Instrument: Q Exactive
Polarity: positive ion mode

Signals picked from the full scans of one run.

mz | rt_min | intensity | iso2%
113.071 | 3.36 | 1.1e7 | -
232.154 | 3.36 | 6.8e5 | -
95.060 | 3.36 | 5.9e5 | -
170.081 | 3.39 | 1.9e6 | -
127.087 | 3.41 | 2.3e6 | -
338.125 | 3.69 | 7.6e5 | -
162.076 | 3.79 | 7.9e5 | -
215.103 | 3.79 | 5.0e5 | -
180.087 | 3.81 | 5.6e7 | 1
437.108 | 3.81 | 5.6e5 | -
157.097 | 3.84 | 9.2e6 | -
456.115 | 3.91 | 4.9e6 | -
455.119 | 3.91 | 1.2e6 | -
387.070 | 3.91 | 9.4e5 | -
488.142 | 3.94 | 8.4e6 | -
125.071 | 3.94 | 1.3e6 | -
136.062 | 3.94 | 1.2e6 | -
343.113 | 3.94 | 1.0e6 | -
493.097 | 3.96 | 1.5e6 | -
130.050 | 3.96 | 8.0e5 | -
143.082 | 3.99 | 2.5e7 | -
438.104 | 3.99 | 2.1e6 | -
487.145 | 3.99 | 1.9e6 | -
457.119 | 3.99 | 8.2e5 | -
335.106 | 4.01 | 7.6e5 | -
461.070 | 4.01 | 5.3e5 | -
382.115 | 4.06 | 6.2e6 | -
381.118 | 4.06 | 1.6e6 | -
117.085 | 4.06 | 1.3e6 | -
217.082 | 4.09 | 4.8e6 | -
199.071 | 4.09 | 1.4e6 | -
505.168 | 4.09 | 5.1e5 | -
470.131 | 4.14 | 6.6e6 | 4
383.118 | 4.14 | 8.6e5 | -
257.077 | 4.16 | 1.4e6 | -
470.095 | 4.21 | 8.0e6 | 4
117.085 | 4.21 | 5.0e6 | -
426.104 | 4.21 | 2.5e6 | -
240.071 | 4.21 | 2.4e6 | -
469.098 | 4.21 | 2.0e6 | -
129.105 | 4.21 | 1.7e6 | -
120.081 | 4.21 | 1.2e6 | -
245.027 | 4.21 | 9.7e5 | -
475.050 | 4.21 | 8.7e5 | -
425.108 | 4.21 | 6.3e5 | -
205.034 | 4.21 | 5.8e5 | -
289.055 | 4.24 | 9.1e6 | 2
398.109 | 4.24 | 3.9e6 | -
397.113 | 4.24 | 9.9e5 | -
486.126 | 4.24 | 4.7e5 | -
220.118 | 4.33 | 3.8e6 | -
175.110 | 4.33 | 2.9e6 | -
399.113 | 4.33 | 4.8e5 | -
809.588 | 4.36 | 5.6e5 | -
201.087 | 4.38 | 2.1e6 | -
732.553 | 4.38 | 1.6e6 | -
618.146 | 4.38 | 7.7e5 | -
511.122 | 4.38 | 6.4e5 | -
628.210 | 4.38 | 5.9e5 | -
812.613 | 4.38 | 5.4e5 | -
245.095 | 4.38 | 5.2e5 | -
628.174 | 4.41 | 1.3e6 | -
758.568 | 4.41 | 1.2e6 | -
782.568 | 4.41 | 8.5e5 | -
454.134 | 4.41 | 8.1e5 | -
166.086 | 4.43 | 2.1e7 | -
120.081 | 4.43 | 6.8e6 | -
172.107 | 4.43 | 1.9e6 | -
808.584 | 4.43 | 1.1e6 | -
126.101 | 4.43 | 8.7e5 | -
646.221 | 4.43 | 5.2e5 | -
175.110 | 4.46 | 4.1e6 | -
176.114 | 4.51 | 4.6e7 | -
129.105 | 4.51 | 1.9e7 | -
128.101 | 4.51 | 1.8e6 | -
464.161 | 4.51 | 1.5e6 | -
576.173 | 4.51 | 6.1e5 | -
784.583 | 4.51 | 6.1e5 | -
410.109 | 4.53 | 2.3e6 | -
148.061 | 4.53 | 2.3e6 | -
113.071 | 4.53 | 1.6e6 | -
586.200 | 4.53 | 1.2e6 | -
206.066 | 4.61 | 1.8e6 | -
429.124 | 4.61 | 1.2e6 | -
409.113 | 4.61 | 6.5e5 | -
428.120 | 4.68 | 6.9e6 | -
427.124 | 4.68 | 1.7e6 | -
148.061 | 4.75 | 3.1e6 | -
231.098 | 4.75 | 5.6e5 | -
433.076 | 4.78 | 1.8e6 | -
273.119 | 4.80 | 9.9e5 | -
304.114 | 4.83 | 5.7e5 | -
132.102 | 4.85 | 2.1e6 | -
132.102 | 4.90 | 7.8e6 | -
139.119 | 4.90 | 5.3e6 | -
247.092 | 4.93 | 1.3e6 | -
129.066 | 4.98 | 1.6e6 | -
155.082 | 4.98 | 1.2e6 | -
132.102 | 5.00 | 1.4e7 | -
173.092 | 5.03 | 3.7e7 | 1
139.119 | 5.05 | 1.5e7 | -
129.066 | 5.05 | 2.4e6 | -
542.189 | 5.05 | 2.0e6 | 6
111.055 | 5.05 | 1.9e6 | -
308.097 | 5.05 | 7.9e5 | -
124.087 | 5.05 | 7.8e5 | -
584.199 | 5.08 | 7.3e5 | -
549.207 | 5.10 | 9.9e5 | -
524.178 | 5.10 | 8.5e5 | -
531.196 | 5.10 | 5.0e5 | -
171.077 | 5.18 | 7.4e5 | 20
139.119 | 5.20 | 1.3e7 | -
148.061 | 5.23 | 1.8e6 | -
204.123 | 5.45 | 1.4e6 | -
86.096 | 5.50 | 4.9e6 | -
133.105 | 5.50 | 1.3e6 | -
120.066 | 5.53 | 2.3e6 | -
173.056 | 5.55 | 7.1e6 | -
132.102 | 5.58 | 2.2e7 | -
311.167 | 5.58 | 1.9e6 | -
190.082 | 5.58 | 8.4e5 | -
420.150 | 5.58 | 4.8e5 | -
304.150 | 5.60 | 3.6e6 | -
162.076 | 5.60 | 1.4e6 | -
138.116 | 5.63 | 8.7e5 | -
144.982 | 5.63 | 7.2e5 | -
139.119 | 5.68 | 1.9e7 | -
263.076 | 5.68 | 1.0e6 | -
86.096 | 5.70 | 5.5e6 | -
92.110 | 5.70 | 3.3e6 | -
120.066 | 5.75 | 8.4e6 | -
231.097 | 5.75 | 7.0e5 | -
150.058 | 5.78 | 2.5e6 | -
102.055 | 5.80 | 7.1e6 | -
277.103 | 5.85 | 1.1e6 | -
195.038 | 5.85 | 6.7e5 | -
224.076 | 5.85 | 5.0e5 | -
133.032 | 5.88 | 2.3e6 | -
292.114 | 5.90 | 4.3e6 | 2
124.087 | 5.90 | 6.8e5 | -
322.106 | 5.90 | 5.4e5 | -
231.109 | 5.93 | 9.1e5 | -
328.120 | 5.93 | 8.6e5 | -
131.082 | 5.93 | 6.4e5 | -
188.071 | 5.95 | 3.0e6 | -
205.097 | 5.95 | 3.0e6 | -
205.082 | 5.95 | 1.1e6 | -
199.108 | 5.95 | 6.6e5 | -
83.060 | 5.95 | 6.5e5 | -
104.071 | 5.95 | 6.1e5 | -
156.072 | 5.98 | 1.8e7 | -
150.058 | 5.98 | 6.2e6 | 6
138.049 | 5.98 | 5.0e6 | -
133.032 | 5.98 | 2.8e6 | 5
216.134 | 5.98 | 8.3e5 | -
158.068 | 5.98 | 8.1e5 | -
120.066 | 6.00 | 1.8e7 | 1
138.076 | 6.03 | 1.5e6 | -
530.153 | 6.03 | 1.1e6 | -
155.069 | 6.03 | 8.0e5 | -
109.063 | 6.03 | 7.1e5 | -
512.142 | 6.03 | 6.3e5 | -
203.103 | 6.05 | 3.7e7 | 1
84.044 | 6.05 | 5.4e5 | -
102.055 | 6.08 | 2.0e7 | -
103.058 | 6.15 | 8.9e5 | -
119.082 | 6.15 | 8.5e5 | -
102.055 | 6.22 | 1.9e7 | -
222.097 | 6.22 | 1.0e6 | -
119.082 | 6.22 | 7.8e5 | -
233.077 | 6.22 | 5.8e5 | -
159.077 | 6.27 | 2.3e6 | -
141.066 | 6.30 | 1.6e6 | -
178.123 | 6.53 | 6.6e5 | -
100.112 | 6.60 | 8.0e5 | -
202.119 | 6.65 | 3.1e6 | -
231.109 | 6.65 | 7.5e5 | -
102.128 | 6.65 | 5.3e5 | -
173.056 | 6.68 | 2.8e6 | -
158.154 | 6.68 | 5.8e5 | -
195.038 | 6.70 | 8.0e5 | -
307.113 | 6.73 | 2.3e6 | 2
292.114 | 6.75 | 2.0e6 | 2
124.100 | 6.80 | 2.7e6 | -
120.066 | 6.85 | 9.8e6 | -
174.040 | 6.93 | 1.5e6 | -
77.091 | 6.93 | 8.2e5 | -
118.086 | 6.95 | 3.9e6 | -
230.186 | 6.95 | 2.1e6 | -
165.051 | 7.00 | 1.1e6 | 14
88.112 | 7.00 | 9.6e5 | -
288.119 | 7.03 | 6.3e5 | -
117.074 | 7.06 | 4.5e6 | -
70.065 | 7.06 | 1.7e6 | -
261.071 | 7.08 | 1.1e6 | -
116.071 | 7.10 | 7.8e7 | -
122.084 | 7.10 | 1.7e7 | -
75.076 | 7.10 | 7.7e5 | -
121.081 | 7.10 | 6.5e5 | -
479.081 | 7.13 | 7.6e5 | -
170.129 | 7.13 | 7.2e5 | -
554.152 | 7.15 | 6.7e5 | -
117.074 | 7.20 | 4.5e6 | -
462.124 | 7.20 | 1.9e6 | 5
474.126 | 7.20 | 1.7e6 | 5
456.115 | 7.20 | 1.5e6 | -
116.067 | 7.20 | 5.2e5 | -
438.104 | 7.20 | 4.9e5 | -
83.060 | 7.20 | 4.9e5 | -
157.061 | 7.23 | 6.4e5 | -
405.113 | 7.23 | 5.6e5 | -
396.094 | 7.25 | 1.5e6 | 3
139.050 | 7.25 | 1.0e6 | -
247.092 | 7.28 | 1.9e6 | -
364.087 | 7.28 | 1.7e6 | -
347.060 | 7.28 | 1.0e6 | -
145.100 | 7.28 | 5.7e5 | -
120.066 | 7.30 | 2.9e6 | -
234.097 | 7.30 | 6.4e5 | -
442.099 | 7.38 | 2.3e6 | -
192.108 | 7.40 | 1.6e7 | 1
182.081 | 7.40 | 9.4e6 | 1
174.085 | 7.40 | 3.0e6 | -
378.139 | 7.40 | 2.7e6 | 3
165.055 | 7.40 | 2.1e6 | -
221.113 | 7.40 | 9.7e5 | 5
188.101 | 7.40 | 5.9e5 | -
441.103 | 7.40 | 5.5e5 | -
145.100 | 7.43 | 2.8e6 | -
136.076 | 7.43 | 2.0e6 | -
191.105 | 7.43 | 1.3e6 | -
262.092 | 7.43 | 1.1e6 | -
130.068 | 7.43 | 9.1e5 | -
454.177 | 7.45 | 1.3e6 | -
444.150 | 7.45 | 8.5e5 | -
275.087 | 7.45 | 8.2e5 | -
447.055 | 7.45 | 5.1e5 | -
424.089 | 7.48 | 6.6e5 | -
384.153 | 7.48 | 5.5e5 | -
263.076 | 7.50 | 1.2e7 | 2
189.087 | 7.50 | 3.1e6 | -
245.065 | 7.50 | 2.8e6 | -
102.055 | 7.50 | 2.2e6 | -
321.129 | 7.50 | 5.4e5 | -
285.058 | 7.53 | 7.5e5 | -
382.134 | 7.53 | 5.7e5 | -
399.146 | 7.53 | 5.0e5 | -
89.034 | 7.58 | 2.9e6 | -
162.113 | 7.63 | 4.7e6 | -
120.066 | 7.63 | 3.1e6 | -
206.102 | 7.63 | 1.3e6 | -
217.082 | 7.65 | 8.1e5 | -
144.029 | 7.65 | 7.5e5 | -
230.027 | 7.68 | 5.7e6 | -
225.072 | 7.68 | 5.0e6 | 1
89.034 | 7.68 | 4.5e6 | -
190.035 | 7.68 | 3.4e6 | -
208.045 | 7.68 | 2.0e6 | -
146.118 | 7.68 | 1.5e6 | -
327.103 | 7.68 | 9.1e5 | -
118.086 | 7.70 | 2.7e6 | -
246.001 | 7.70 | 6.6e5 | 8
376.085 | 7.70 | 4.8e5 | -
155.045 | 7.81 | 4.2e6 | -
173.056 | 7.81 | 1.6e6 | -
292.113 | 7.81 | 9.7e5 | -
195.038 | 7.83 | 1.6e6 | -
288.119 | 7.83 | 1.2e6 | -
274.103 | 7.88 | 2.6e6 | 2
207.061 | 7.91 | 5.8e5 | -
120.066 | 7.96 | 2.6e6 | -
173.092 | 7.98 | 5.6e5 | -
70.065 | 8.01 | 4.9e5 | -
249.108 | 8.03 | 1.5e6 | -
104.107 | 8.03 | 1.0e6 | -
172.067 | 8.06 | 2.0e7 | -
166.053 | 8.06 | 1.2e7 | 4
154.044 | 8.06 | 1.4e6 | -
171.064 | 8.06 | 8.3e5 | -
174.063 | 8.06 | 8.1e5 | -
149.027 | 8.06 | 6.7e5 | 7
203.066 | 8.18 | 4.7e6 | -
185.056 | 8.18 | 1.0e6 | -
354.103 | 8.23 | 2.8e6 | 3
296.097 | 8.23 | 6.7e5 | -
269.039 | 8.28 | 7.6e5 | -
204.087 | 8.28 | 7.2e5 | -
247.057 | 8.30 | 8.3e6 | 2
298.094 | 8.30 | 6.8e6 | 2
171.113 | 8.30 | 1.9e6 | -
297.097 | 8.30 | 1.7e6 | -
314.053 | 8.30 | 1.0e6 | -
104.071 | 8.33 | 1.5e6 | -
390.096 | 8.33 | 6.7e5 | -
281.067 | 8.33 | 4.8e5 | -
219.097 | 8.40 | 5.3e6 | -
303.049 | 8.43 | 2.3e6 | -
495.139 | 8.43 | 8.0e5 | -
319.023 | 8.43 | 6.1e5 | -
252.144 | 8.43 | 5.7e5 | -
302.053 | 8.43 | 5.6e5 | -
192.050 | 8.47 | 9.0e6 | 1
232.043 | 8.47 | 3.8e6 | -
257.077 | 8.47 | 2.9e6 | -
210.061 | 8.47 | 1.4e6 | -
209.077 | 8.47 | 1.4e6 | 5
89.034 | 8.47 | 1.3e6 | -
214.032 | 8.47 | 1.1e6 | -
176.055 | 8.47 | 8.2e5 | -
156.029 | 8.47 | 7.4e5 | -
268.102 | 8.47 | 7.3e5 | -
234.077 | 8.47 | 7.1e5 | -
148.061 | 8.47 | 6.2e5 | -
166.071 | 8.47 | 6.1e5 | -
195.061 | 8.47 | 5.9e5 | -
146.045 | 8.47 | 5.4e5 | -
342.059 | 8.47 | 5.2e5 | -
233.077 | 8.47 | 4.8e5 | -
270.148 | 8.47 | 4.8e5 | -
212.095 | 8.50 | 3.2e7 | 4
174.040 | 8.50 | 8.0e6 | -
247.092 | 8.50 | 6.0e6 | 2
191.066 | 8.50 | 1.7e6 | -
221.113 | 8.50 | 1.5e6 | -
291.051 | 8.50 | 1.3e6 | -
308.078 | 8.50 | 1.1e6 | -
250.092 | 8.50 | 7.7e5 | -
313.033 | 8.50 | 7.4e5 | -
293.097 | 8.50 | 5.2e5 | -
275.135 | 8.50 | 4.9e5 | -
239.139 | 8.50 | 4.7e5 | -
713.066 | 8.52 | 2.9e6 | 79
711.068 | 8.52 | 2.4e6 | -
717.060 | 8.52 | 1.3e6 | 54
338.050 | 8.52 | 1.2e6 | -
709.071 | 8.52 | 1.2e6 | -
340.047 | 8.52 | 1.0e6 | -
336.053 | 8.52 | 6.4e5 | -
446.053 | 8.52 | 5.8e5 | -
444.056 | 8.52 | 4.8e5 | -
120.066 | 8.55 | 2.2e7 | -
102.055 | 8.55 | 4.1e6 | -
74.060 | 8.55 | 1.7e6 | -
265.066 | 8.55 | 1.1e6 | -
248.040 | 8.55 | 9.6e5 | -
132.076 | 8.55 | 8.0e5 | -
156.077 | 8.57 | 1.6e7 | 1
125.076 | 8.57 | 1.0e7 | -
118.079 | 8.57 | 1.9e6 | -
107.065 | 8.57 | 1.2e6 | -
78.067 | 8.57 | 9.6e5 | -
218.113 | 8.57 | 8.0e5 | -
110.071 | 8.57 | 5.8e5 | -
165.088 | 8.60 | 2.7e7 | -
164.085 | 8.62 | 9.5e5 | -
132.070 | 8.62 | 5.6e5 | -
322.124 | 8.67 | 5.1e5 | -
132.066 | 8.69 | 8.3e7 | 1
203.066 | 8.69 | 1.9e7 | 1
104.107 | 8.69 | 4.9e6 | -
133.069 | 8.69 | 4.8e6 | -
185.056 | 8.69 | 2.4e6 | -
86.060 | 8.69 | 1.9e6 | -
94.062 | 8.69 | 1.3e6 | -
90.055 | 8.69 | 7.7e5 | -
258.110 | 8.72 | 1.1e8 | -
167.045 | 8.72 | 6.5e5 | -
225.048 | 8.74 | 1.1e6 | -
280.092 | 8.77 | 8.3e5 | -
258.098 | 8.77 | 6.9e5 | -
260.114 | 8.79 | 1.6e6 | -
251.124 | 8.79 | 9.5e5 | -
129.066 | 8.79 | 9.2e5 | -
258.096 | 8.79 | 7.9e5 | -
125.000 | 8.79 | 5.6e5 | -
441.162 | 8.82 | 2.7e7 | 3
94.062 | 8.82 | 2.4e6 | -
118.086 | 8.82 | 2.4e6 | -
90.055 | 8.82 | 1.8e6 | -
666.131 | 8.92 | 6.7e5 | -
380.111 | 8.92 | 6.6e5 | -
84.044 | 8.97 | 2.8e6 | -
146.093 | 9.02 | 1.0e6 | -
265.111 | 9.02 | 5.1e5 | -
118.086 | 9.04 | 2.4e6 | -
130.044 | 9.04 | 1.1e6 | -
169.058 | 9.09 | 3.0e6 | -
170.058 | 9.09 | 8.0e5 | -
293.145 | 9.09 | 5.9e5 | -
348.070 | 9.11 | 1.0e6 | -
130.088 | 9.14 | 1.3e6 | -
85.052 | 9.14 | 5.4e5 | -
171.076 | 9.16 | 1.2e7 | -
507.126 | 9.16 | 6.7e5 | -
130.050 | 9.19 | 4.0e8 | 1
147.076 | 9.19 | 3.7e8 | 1
131.053 | 9.19 | 2.3e7 | 29
101.071 | 9.19 | 5.0e6 | -
664.116 | 9.21 | 7.1e6 | 6
148.074 | 9.21 | 2.6e6 | -
